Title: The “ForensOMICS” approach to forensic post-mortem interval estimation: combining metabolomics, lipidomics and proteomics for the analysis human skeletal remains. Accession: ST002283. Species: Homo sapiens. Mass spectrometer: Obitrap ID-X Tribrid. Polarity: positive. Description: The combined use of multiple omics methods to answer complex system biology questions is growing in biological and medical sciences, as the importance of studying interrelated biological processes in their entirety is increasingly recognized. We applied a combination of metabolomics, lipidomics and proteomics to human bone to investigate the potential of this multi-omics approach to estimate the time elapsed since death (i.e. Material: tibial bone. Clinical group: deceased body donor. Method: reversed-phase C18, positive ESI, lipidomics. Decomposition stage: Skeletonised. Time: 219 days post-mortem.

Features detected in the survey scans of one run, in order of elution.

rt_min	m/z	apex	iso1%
8.75	585.476	4.4e5	-
8.75	539.383	4.3e5	-
8.75	510.400	4.3e5	28
8.75	699.591	4.2e5	-
8.75	554.462	4.1e5	30
8.75	761.545	3.9e5	-
8.75	465.377	3.5e5	-
8.75	520.332	2.9e5	-
8.75	1185.846	2.9e5	-
8.75	392.374	2.8e5	-
8.75	804.566	2.7e5	67
8.75	747.674	2.7e5	-
8.75	711.627	2.6e5	-
8.75	674.500	2.5e5	-
8.75	612.503	2.4e5	-
8.75	542.425	2.4e5	-
8.75	796.621	2.3e5	-
8.75	578.746	2.3e5	-
8.75	572.933	2.2e5	-
8.75	849.596	2.2e5	-
8.75	1126.828	2.1e5	-
8.75	748.678	2.1e5	-
8.75	1038.775	2.1e5	-
8.75	801.061	2.0e5	-
8.75	558.447	1.9e5	-
8.75	881.114	1.9e5	-
8.75	908.650	1.9e5	-
8.75	888.611	1.8e5	-
8.75	568.441	1.8e5	-
8.75	773.543	1.8e5	75
8.75	705.513	1.8e5	-
8.75	582.593	1.8e5	-
8.75	514.375	1.8e5	-
8.75	727.526	1.7e5	-
8.75	498.400	1.7e5	-
8.75	651.483	1.7e5	-
8.77	772.583	5.5e5	61
8.77	578.513	4.1e5	-
8.77	550.483	2.4e5	-
8.78	669.602	4.4e5	50
8.80	612.760	4.0e5	-
8.80	651.455	3.6e5	-
8.80	492.363	3.2e5	-
8.80	718.562	2.8e5	38
8.80	539.718	2.3e5	-
8.80	627.101	2.2e5	-
8.80	691.584	2.1e5	-
8.80	583.744	1.9e5	-
8.80	856.679	1.9e5	-
8.80	780.670	1.9e5	-
8.80	656.787	1.7e5	-
8.81	646.612	7.6e5	48
8.81	519.711	2.4e5	-
8.81	709.681	1.7e5	-
8.82	600.534	2.4e5	-
8.82	946.653	1.8e5	-
8.83	552.513	4.4e5	-
8.83	738.623	2.3e5	-
8.83	727.493	1.9e5	-
8.83	642.443	1.8e5	-
8.83	378.331	1.8e5	-
8.83	687.607	1.6e5	-
8.83	602.944	1.6e5	-
8.87	972.733	7.9e5	46
8.87	522.467	7.0e5	-
8.87	725.607	4.4e5	54
8.87	802.679	4.0e5	42
8.87	523.470	4.0e5	-
8.87	620.596	3.2e5	64
8.87	801.682	3.1e5	-
8.87	766.654	3.0e5	66
8.87	968.164	2.8e5	-
8.87	369.352	2.7e5	-
8.87	739.625	2.5e5	-
8.87	569.068	2.5e5	-
8.87	752.515	2.1e5	-
8.87	713.608	2.0e5	-
8.87	730.571	2.0e5	-
8.87	1170.855	2.0e5	-
8.87	590.548	2.0e5	-
8.88	586.519	3.4e5	39
8.88	582.545	1.9e5	-
8.90	584.560	7.4e5	32
8.90	728.633	5.6e5	63
8.90	539.503	5.1e5	40
8.90	740.638	2.5e5	-
8.90	700.608	2.4e5	59
8.90	848.699	2.3e5	-
8.90	793.673	2.3e5	-
8.90	764.638	2.1e5	44
8.91	773.683	1.8e5	-
8.92	946.717	3.3e5	50
8.93	792.670	4.5e5	-
8.93	828.649	2.6e5	-
8.93	606.581	2.5e5	-
8.93	854.664	2.4e5	81
8.93	1040.334	2.4e5	-
8.93	775.705	2.2e5	-
8.94	580.566	5.5e5	40
8.94	1041.334	2.7e5	78
8.95	761.220	4.1e5	-
8.95	724.623	2.8e5	-
8.95	856.678	2.2e5	-
8.95	830.688	1.6e5	-
8.96	835.665	5.6e5	49
8.97	504.702	2.1e5	-
8.98	844.083	6.4e5	-
8.98	587.500	2.4e5	-
8.98	762.217	2.3e5	-
8.98	883.698	2.2e5	-
8.98	690.526	2.1e5	-
8.98	632.597	2.0e5	-
8.98	562.555	2.0e5	-
8.98	882.694	1.8e5	-
8.99	721.659	3.2e5	-
8.99	642.602	2.5e5	-
8.99	614.547	2.2e5	-
8.99	909.621	2.0e5	144
8.99	592.565	1.9e5	-
8.99	728.495	1.7e5	-
9.00	574.555	7.8e5	55
9.00	826.675	4.1e5	56
9.00	812.660	3.7e5	-
9.00	809.650	3.5e5	45
9.00	1057.274	2.7e5	102
9.00	469.862	2.3e5	-
9.00	681.140	2.0e5	-
9.00	793.566	1.8e5	-
9.00	578.746	1.8e5	-
9.00	823.074	1.7e5	-
9.00	756.670	1.7e5	-
9.01	519.711	2.3e5	-
9.01	590.547	2.0e5	-
9.01	533.490	1.9e5	-
9.01	470.852	1.9e5	-
9.01	745.585	1.7e5	-
9.02	670.649	5.8e5	50
9.02	656.453	2.2e5	-
9.03	699.591	4.1e5	60
9.03	784.663	3.4e5	51
9.03	577.565	3.3e5	-
9.03	756.633	3.2e5	-
9.03	757.636	2.6e5	-
9.03	1056.274	2.5e5	-
9.03	761.582	2.1e5	-
9.03	818.685	1.9e5	81
9.03	510.365	1.9e5	-
9.03	391.342	1.9e5	-
9.03	591.496	1.7e5	-
9.03	744.649	3.6e5	50
9.03	552.483	1.9e5	-
9.04	757.034	2.5e5	-
9.04	1059.273	1.8e5	-
9.05	549.062	5.1e5	-
9.05	782.649	4.3e5	-
9.05	800.659	3.9e5	49
9.05	747.675	3.7e5	-
9.05	782.685	2.2e5	-
9.05	721.573	2.2e5	-
9.05	811.682	2.1e5	-
9.05	934.804	2.0e5	-
9.05	680.806	1.9e5	-
9.05	641.777	1.7e5	105
9.05	771.667	1.7e5	-
9.06	711.627	2.1e5	-
9.06	1071.741	1.9e5	-
9.06	498.430	1.8e5	-
9.07	561.571	5.8e5	58
9.07	737.654	1.9e5	-
9.08	824.653	3.3e5	59
9.09	443.335	2.7e5	-
9.09	779.596	2.1e5	71
9.09	748.679	1.8e5	-
9.09	705.513	1.7e5	-
9.09	801.060	1.7e5	-
9.10	860.708	6.8e5	49
9.10	731.675	2.1e5	-
9.10	739.623	2.1e5	-
9.10	572.932	2.0e5	-
9.10	749.539	1.8e5	-
9.10	906.697	1.7e5	-
9.11	493.545	2.4e5	-
9.11	775.703	1.7e5	-
9.12	604.581	5.3e5	54
9.12	553.459	2.3e5	-
9.12	668.632	2.0e5	-
9.12	419.352	1.8e5	-
9.12	683.498	1.7e5	-
9.13	475.414	8.2e5	38
9.13	887.565	6.9e5	65
9.13	612.555	4.6e5	-
9.13	617.511	4.1e5	46
9.13	569.432	3.2e5	-
9.13	531.476	2.7e5	-
9.13	908.649	2.3e5	-
9.13	441.298	1.7e5	-
9.14	844.703	2.5e5	70
9.16	783.652	2.7e5	-
9.16	730.668	2.5e5	-
9.16	627.101	2.5e5	-
